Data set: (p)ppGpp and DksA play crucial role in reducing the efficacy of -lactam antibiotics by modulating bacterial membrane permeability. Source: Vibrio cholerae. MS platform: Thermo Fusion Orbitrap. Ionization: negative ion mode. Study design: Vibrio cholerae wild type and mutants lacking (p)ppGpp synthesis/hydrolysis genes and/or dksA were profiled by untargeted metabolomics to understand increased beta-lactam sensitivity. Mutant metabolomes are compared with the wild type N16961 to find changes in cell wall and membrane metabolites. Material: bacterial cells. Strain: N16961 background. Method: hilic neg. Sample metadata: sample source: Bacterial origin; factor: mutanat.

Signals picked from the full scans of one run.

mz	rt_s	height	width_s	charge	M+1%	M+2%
262.759	93	2.6e4	9	-	-	-
336.170	93	2.2e4	11	-	-	-
268.083	93	2.2e4	11	-	-	-
96.922	93	2.1e4	14	-	-	-
158.847	93	2.0e4	11	-	-	-
170.997	93	1.9e4	12	-	-	-
231.045	93	1.8e4	11	-	-	-
144.923	93	1.8e4	12	-	-	-
168.832	93	1.7e4	7	-	-	-
168.858	93	1.7e4	14	-	-	-
161.842	93	1.6e4	11	-	-	-
279.148	93	1.6e4	12	-	-	-
202.960	93	1.5e4	16	-	-	-
166.860	93	1.5e4	11	-	-	-
138.890	93	1.4e4	14	-	-	-
132.886	93	1.2e4	9	-	-	-
366.180	93	1.2e4	7	-	-	-
159.845	93	1.1e4	7	-	-	-
350.186	93	1.1e4	9	-	-	-
241.119	93	9.9e3	14	-	-	-
132.923	93	9.5e3	18	-	-	-
185.057	93	9.2e3	23	-	-	-
163.839	93	9.1e3	7	-	-	-
221.971	93	9.0e3	18	-	-	-
391.021	93	8.6e3	25	-	-	-
326.188	93	7.1e3	18	-	-	-
215.023	93	6.2e3	16	-	-	-
338.167	93	6.2e3	7	-	-	-
96.009	93	5.9e3	16	-	-	-
157.014	93	5.3e3	14	-	-	-
70.946	95	5.1e4	7	-	-	-
144.870	95	4.6e4	14	-	-	-
112.897	95	4.6e4	53	-	-	-
146.867	95	4.5e4	14	-	-	-
128.892	95	3.7e4	12	-	-	-
186.829	95	2.7e4	11	-	-	-
161.009	95	2.2e4	30	-	-	-
148.864	95	1.6e4	14	-	-	-
114.894	95	1.1e4	21	-	-	-
210.932	95	1.1e4	14	-	-	-
134.865	95	1.1e4	44	-	-	-
237.835	95	9.9e3	7	-	-	-
312.172	95	8.2e3	19	-	-	-
134.866	95	7.8e3	32	-	-	-
94.981	95	7.5e3	14	-	-	-
220.038	95	6.6e3	7	-	-	-
177.042	95	6.3e3	12	-	-	-
842.321	97	8.3e3	12	-	-	-
310.082	97	6.0e3	7	-	-	-
294.179	97	5.6e3	11	-	-	-
410.222	99	2.6e4	25	1	19	24
163.902	99	1.4e4	46	-	-	-
230.159	99	1.1e4	30	-	-	-
339.200	99	8.6e3	25	-	-	-
248.174	99	5.2e3	23	-	-	-
110.900	101	5.1e4	51	-	-	-
329.153	101	1.0e4	51	-	-	-
173.004	101	7.7e3	19	-	-	-
843.239	102	1.5e4	37	-	-	-
506.633	102	9.5e3	18	-	-	-
185.022	102	6.9e3	12	-	-	-
178.843	102	6.2e3	9	-	-	-
112.017	104	4.3e4	18	-	-	-
148.994	104	2.7e4	20	-	-	-
841.741	104	1.4e4	9	-	-	-
847.473	104	6.7e3	9	-	-	-
989.654	104	6.4e3	9	-	-	-
844.983	106	2.1e4	41	-	-	-
202.028	106	2.0e4	14	-	-	-
845.649	106	1.5e4	41	-	-	-
951.243	106	1.2e4	21	2	67	-
987.656	106	1.2e4	20	-	-	-
847.646	106	1.0e4	12	-	-	-
846.314	106	1.0e4	18	-	-	-
159.939	106	1.0e4	25	-	-	-
791.314	106	8.8e3	12	-	-	-
844.737	106	6.7e3	11	-	-	-
949.745	108	1.5e4	34	-	-	-
111.034	108	1.5e4	12	-	-	-
700.979	108	1.3e4	43	-	-	-
700.313	108	8.0e3	14	-	-	-
505.302	108	6.5e3	20	-	-	-
216.906	109	1.6e4	44	-	-	-
161.905	109	1.4e4	46	-	-	-
988.323	109	8.5e3	21	-	-	-
167.054	109	8.1e3	16	-	-	-
699.647	109	6.8e3	16	-	-	-
665.643	109	5.8e3	14	-	-	-
982.344	109	5.6e3	9	-	-	-
265.041	111	2.5e4	21	-	-	-
748.336	111	1.3e4	27	-	-	-
570.994	111	1.0e4	7	-	-	-
844.237	111	1.0e4	25	-	-	-
684.641	111	7.9e3	20	-	-	-
841.242	113	9.2e3	27	-	-	-
227.104	113	8.8e3	21	-	-	-
93.046	113	7.7e3	18	-	-	-
871.345	115	1.7e4	25	-	-	-
214.908	115	1.3e4	44	-	-	-
168.067	115	1.3e4	23	-	-	-
